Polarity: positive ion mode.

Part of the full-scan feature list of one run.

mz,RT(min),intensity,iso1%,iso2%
1241.419,5.28,4.2e1,68,-
1533.299,5.28,2.1e1,-,-
592.069,5.29,5.7e1,-,-
1042.220,5.29,2.4e1,-,-
522.259,5.30,6.7e1,-,-
588.085,5.30,6.4e1,-,-
829.194,5.31,8.7e1,-,-
469.053,5.31,3.4e1,-,-
758.205,5.31,3.1e1,-,-
1000.265,5.32,2.4e1,-,-
845.223,5.34,6.0e1,-,-
416.272,5.34,5.0e1,-,-
177.134,5.34,1.7e1,-,-
195.140,5.35,8.5e1,-,-
133.103,5.35,8.5e1,-,-
149.133,5.35,5.1e1,-,-
801.227,5.35,3.3e1,-,-
1044.211,5.35,1.8e1,-,-
835.272,5.39,8.6e1,-,-
100.509,5.39,1.7e1,-,-
130.968,5.39,4.2e1,-,-
667.208,5.39,1.8e1,-,-
520.238,5.41,7.4e1,27,-
347.088,5.41,2.5e1,-,-
867.276,5.41,2.1e1,-,-
128.956,5.42,5.1e1,-,-
112.020,5.42,2.2e1,-,-
479.125,5.43,1.8e1,-,-
775.206,5.44,5.1e1,-,-
491.126,5.46,5.6e1,-,-
685.182,5.46,2.7e1,-,-
392.256,5.48,2.8e1,-,-
625.186,5.48,1.8e1,-,-
186.959,5.49,3.3e1,-,-
437.159,5.49,2.0e1,-,-
834.249,5.50,2.9e1,-,-
111.990,5.50,1.6e1,-,-
492.136,5.51,1.9e1,-,-
671.198,5.53,8.6e1,-,-
736.232,5.53,3.5e1,-,-
1181.371,5.53,2.8e1,-,-
823.257,5.53,1.7e1,-,-
715.211,5.55,6.2e1,-,-
835.277,5.56,6.9e1,-,-
595.300,5.57,6.6e1,-,-
317.256,5.57,3.9e1,-,-
511.190,5.57,2.7e1,-,-
225.042,5.57,1.7e1,-,-
141.965,5.61,6.1e1,-,-
102.093,5.61,2.2e1,-,-
468.244,5.63,7.3e1,-,-
867.268,5.63,2.3e1,-,-
159.966,5.63,1.6e1,-,-
519.262,5.64,2.9e1,-,-
158.010,5.64,1.7e1,-,-
771.254,5.66,5.0e1,-,-
130.967,5.66,4.0e1,-,-
111.986,5.66,1.6e1,-,-
804.257,5.67,3.4e1,-,-
419.167,5.67,2.9e1,-,-
997.281,5.67,2.6e1,-,-
182.985,5.67,2.1e1,-,-
169.983,5.68,1.6e1,-,-
141.961,5.70,6.0e1,-,-
711.199,5.71,2.6e1,-,-
285.170,5.71,1.9e1,-,-
741.204,5.72,4.4e1,-,-
491.131,5.72,1.8e1,-,-
102.093,5.72,2.3e1,-,-
128.952,5.74,4.0e1,-,-
110.018,5.76,2.0e1,-,-
330.080,5.78,3.9e1,-,-
111.986,5.79,1.8e1,-,-
271.199,5.81,3.3e1,-,-
1050.600,5.81,2.4e1,-,-
219.101,5.83,4.1e1,-,-
407.178,5.83,2.8e1,-,-
102.093,5.85,1.7e1,-,-
1478.527,5.86,3.3e1,-,-
112.017,5.86,3.1e1,-,-
121.031,5.89,4.0e1,-,-
237.962,5.89,8.1e1,-,-
775.218,5.89,6.1e1,-,-
233.986,5.89,2.1e1,-,-
139.038,5.90,6.2e1,-,-
515.252,5.90,5.4e1,-,-
1028.746,5.92,1.8e1,-,-
689.219,5.93,5.0e1,-,-
358.146,5.93,3.4e1,-,-
1028.523,5.93,2.1e1,-,-
527.161,5.94,4.4e1,-,-
341.145,5.94,3.9e1,-,-
655.234,5.96,1.7e1,-,-
687.204,5.97,5.3e1,-,-
1572.008,5.97,2.4e1,-,-
1491.089,5.99,2.9e1,-,-
155.003,6.00,2.7e1,-,-
422.229,6.02,3.1e1,-,-
469.112,6.05,6.9e1,-,-
631.177,6.05,5.0e1,-,-
186.962,6.05,3.9e1,-,-
353.096,6.05,4.6e1,-,-
115.967,6.06,2.0e1,-,-
331.090,6.10,4.6e1,-,-
515.134,6.10,1.9e1,-,-
761.211,6.11,5.0e1,-,-
671.211,6.11,6.8e1,41,-
393.090,6.11,3.8e1,-,-
110.020,6.13,2.2e1,-,-
112.959,6.17,1.8e1,-,-
115.969,6.18,1.6e1,-,-
128.954,6.20,6.0e1,-,-
186.960,6.21,3.4e1,-,-
102.093,6.22,2.2e1,-,-
158.004,6.22,1.6e1,-,-
643.170,6.22,3.1e1,-,-
316.161,6.26,3.3e1,-,-
130.971,6.27,5.8e1,-,-
331.094,6.27,4.9e1,-,-
1461.691,6.30,4.5e1,-,-
161.135,6.31,7.6e1,-,-
431.141,6.31,7.6e1,-,-
433.140,6.31,2.5e1,-,-
197.154,6.32,5.7e1,-,-
714.306,6.32,3.4e1,-,-
394.256,6.32,2.9e1,-,-
613.167,6.33,4.4e1,-,-
141.962,6.34,7.0e1,-,-
670.184,6.34,4.6e1,-,-
457.115,6.35,4.1e1,-,-
475.136,6.35,3.4e1,-,-
824.303,6.38,8.3e1,42,-
186.959,6.38,3.9e1,-,-
281.230,6.39,6.3e1,-,-
817.208,6.39,6.3e1,-,-
1540.488,6.39,4.2e1,-,-
600.349,6.39,3.9e1,-,-
743.219,6.39,3.0e1,-,-
659.127,6.39,2.9e1,-,-
299.243,6.39,2.1e1,-,-
154.997,6.39,2.1e1,-,-
834.167,6.39,2.0e1,-,-
556.171,6.40,8.6e1,-,-
255.212,6.40,5.7e1,-,-
177.061,6.40,5.6e1,-,-
1574.520,6.40,5.3e1,-,-
808.216,6.40,4.5e1,-,-
965.308,6.40,4.3e1,-,-
760.236,6.40,4.1e1,-,-
875.194,6.40,3.8e1,-,-
818.225,6.40,3.8e1,-,-
417.085,6.40,3.7e1,-,-
858.296,6.40,3.5e1,-,-
418.091,6.40,3.0e1,-,-
575.207,6.40,2.6e1,-,-
806.718,6.41,4.3e1,152,-
605.301,6.41,1.7e1,-,-
979.285,6.42,2.7e1,-,-
574.187,6.42,2.2e1,-,-
973.382,6.43,1.8e1,-,-
159.120,6.43,1.7e1,-,-
195.139,6.44,3.1e1,-,-
111.985,6.44,2.2e1,-,-
149.134,6.45,1.8e1,-,-
100.511,6.45,1.6e1,-,-
141.964,6.46,7.4e1,-,-
166.089,6.47,4.0e1,-,-
114.971,6.48,1.6e1,-,-
155.005,6.49,2.1e1,-,-
186.959,6.54,4.4e1,-,-
115.963,6.55,1.7e1,-,-
169.982,6.59,2.0e1,-,-
102.092,6.60,1.6e1,-,-
271.212,6.60,3.7e1,-,-
549.318,6.61,8.3e1,-,-
800.301,6.61,5.2e1,66,-
764.421,6.61,3.1e1,-,-
315.237,6.62,7.2e1,-,-
567.324,6.62,6.1e1,-,-
800.311,6.62,4.0e1,-,-
729.386,6.62,3.0e1,74,-
531.297,6.62,2.4e1,-,-
112.018,6.66,4.2e1,-,-
128.955,6.68,6.3e1,-,-
139.997,6.68,2.0e1,-,-
169.978,6.70,1.6e1,-,-
111.020,6.72,7.9e1,-,-
838.305,6.73,2.6e1,-,-
803.254,6.74,2.9e1,-,-
111.987,6.74,2.1e1,-,-
130.969,6.75,6.0e1,-,-
557.171,6.75,4.8e1,-,-
100.509,6.76,1.8e1,-,-
115.967,6.77,2.4e1,-,-
821.243,6.77,2.2e1,-,-
169.983,6.77,1.7e1,-,-
102.091,6.81,1.8e1,-,-
143.962,6.82,1.8e1,-,-
791.220,6.82,1.6e1,-,-
112.967,6.85,1.6e1,-,-
